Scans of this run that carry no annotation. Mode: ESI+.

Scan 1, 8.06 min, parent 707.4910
707.491 <100>
345.240 <1>

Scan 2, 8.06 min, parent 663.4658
663.466 <100>
425.214 <1>
343.218 <1>
311.295 <1>

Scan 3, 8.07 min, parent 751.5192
751.519 <100>
425.288 <7>

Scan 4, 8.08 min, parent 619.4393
619.439 <100>
558.016 <32>
541.011 <8>
540.006 <99>
477.989 <40>
475.995 <22>
457.985 <8>
455.989 <21>
415.973 <14>
413.977 <13>
393.971 <23>
351.961 <8>
331.955 <13>
289.944 <9>

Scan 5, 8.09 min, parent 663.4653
663.466 <100>
449.283 <1>
425.220 <1>
345.237 <1>
311.297 <1>
136.060 <2>

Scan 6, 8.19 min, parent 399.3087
399.308 <100>
379.307 <2>
343.220 <9>
312.298 <4>
311.295 <18>
209.081 <2>
95.089 <2>

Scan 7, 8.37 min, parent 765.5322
765.535 <100>
343.215 <3>
293.132 <3>

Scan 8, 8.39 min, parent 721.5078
721.507 <100>
721.350 <2>

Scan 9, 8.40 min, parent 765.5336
765.534 <100>
765.457 <5>

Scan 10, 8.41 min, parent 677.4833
677.479 <100>

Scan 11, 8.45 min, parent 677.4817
677.479 <100>
302.019 <3>

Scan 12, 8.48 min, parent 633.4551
633.455 <100>
630.425 <4>
520.255 <6>
519.268 <10>
304.259 <4>
81.068 <4>

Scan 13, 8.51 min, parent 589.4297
589.433 <100>
587.551 <17>
587.399 <4>
557.318 <4>
198.866 <4>

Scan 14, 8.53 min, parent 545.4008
545.403 <100>
543.397 <5>
511.277 <4>
507.305 <3>
343.217 <3>
199.027 <3>
137.059 <3>

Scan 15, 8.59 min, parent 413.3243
413.325 <100>
319.194 <7>
267.118 <6>
209.078 <11>
165.050 <7>
123.044 <6>

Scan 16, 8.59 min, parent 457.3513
457.351 <100>
455.319 <7>
455.189 <6>
343.220 <5>
261.223 <5>
181.081 <5>
161.133 <5>
137.056 <6>
123.042 <14>
95.085 <7>

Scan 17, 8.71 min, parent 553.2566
553.256 <100>
551.631 <44>
551.339 <2>
550.629 <94>
419.182 <2>
361.234 <3>
298.347 <2>
199.134 <2>
119.085 <2>

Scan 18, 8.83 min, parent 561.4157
561.412 <100>
559.400 <24>
559.325 <5>
337.242 <4>
181.088 <5>

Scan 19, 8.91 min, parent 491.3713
491.371 <100>
489.355 <11>
321.243 <1>
297.130 <1>
271.120 <1>
269.146 <2>
268.140 <4>
237.147 <1>
211.073 <2>
209.115 <1>
209.078 <1>
197.078 <1>
137.056 <1>
133.102 <1>

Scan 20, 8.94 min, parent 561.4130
561.412 <100>
559.513 <3>
559.414 <17>
559.326 <1>
558.378 <2>
543.402 <3>
339.250 <4>
337.233 <3>
302.215 <2>
283.189 <2>
283.116 <1>
281.175 <3>
223.096 <2>
123.043 <2>

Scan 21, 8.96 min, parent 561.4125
561.412 <100>
559.414 <36>
559.132 <47>
545.376 <4>
544.402 <3>
339.252 <8>
337.235 <4>
315.196 <3>
310.316 <4>
293.173 <3>
283.190 <10>
282.278 <4>
281.172 <3>
123.042 <4>

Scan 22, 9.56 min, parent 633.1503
633.150 <100>
358.070 <3>
357.068 <9>
356.071 <4>
355.072 <6>
301.061 <4>
299.063 <4>
287.006 <4>
286.013 <2>
225.046 <2>
224.064 <3>
223.064 <6>
207.035 <2>
123.041 <2>

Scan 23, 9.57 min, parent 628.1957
371.100 <18>
359.029 <17>
357.069 <18>
356.070 <35>
355.070 <100>
341.017 <13>
299.063 <43>
286.009 <10>
285.009 <29>
281.051 <14>
267.000 <11>
225.044 <19>
224.063 <10>
223.064 <50>

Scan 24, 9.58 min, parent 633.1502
633.148 <100>
361.024 <4>
359.031 <3>
358.065 <3>
357.068 <10>
356.070 <6>
355.071 <4>
301.061 <4>
300.060 <4>
287.010 <4>
283.047 <3>
225.060 <5>
224.062 <3>
223.065 <10>

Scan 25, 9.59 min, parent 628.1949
429.086 <11>
371.102 <14>
359.032 <16>
357.069 <16>
356.069 <30>
355.070 <100>
299.062 <32>
286.011 <10>
285.007 <25>
281.049 <21>
267.000 <28>
225.045 <17>
224.066 <11>
223.064 <50>

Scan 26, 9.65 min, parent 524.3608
524.363 <62>
522.599 <100>
469.402 <4>
345.287 <3>
343.264 <4>
263.243 <3>
175.150 <3>
163.149 <3>
149.132 <6>
123.118 <6>
115.075 <3>
95.087 <6>

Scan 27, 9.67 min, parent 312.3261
312.326 <100>
102.090 <5>

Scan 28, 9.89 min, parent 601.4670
601.467 <100>
599.454 <9>
598.454 <7>
284.815 <6>
193.085 <5>
184.892 <6>
151.109 <6>
137.058 <5>

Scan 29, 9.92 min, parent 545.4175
545.415 <100>
543.437 <28>
265.175 <60>
209.079 <22>
184.889 <21>
140.904 <22>
123.039 <19>
80.948 <21>

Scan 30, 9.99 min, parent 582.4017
582.401 <100>
580.598 <4>
579.667 <8>
558.018 <3>
299.139 <18>
283.269 <4>
209.077 <4>
197.093 <4>
124.046 <3>

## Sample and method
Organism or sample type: Homo sapiens
Mass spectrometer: maXis
Preparation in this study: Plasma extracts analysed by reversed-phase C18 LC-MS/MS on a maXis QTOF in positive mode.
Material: blood plasma
Method: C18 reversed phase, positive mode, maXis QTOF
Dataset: ONR - Human-Plasma - QTOF
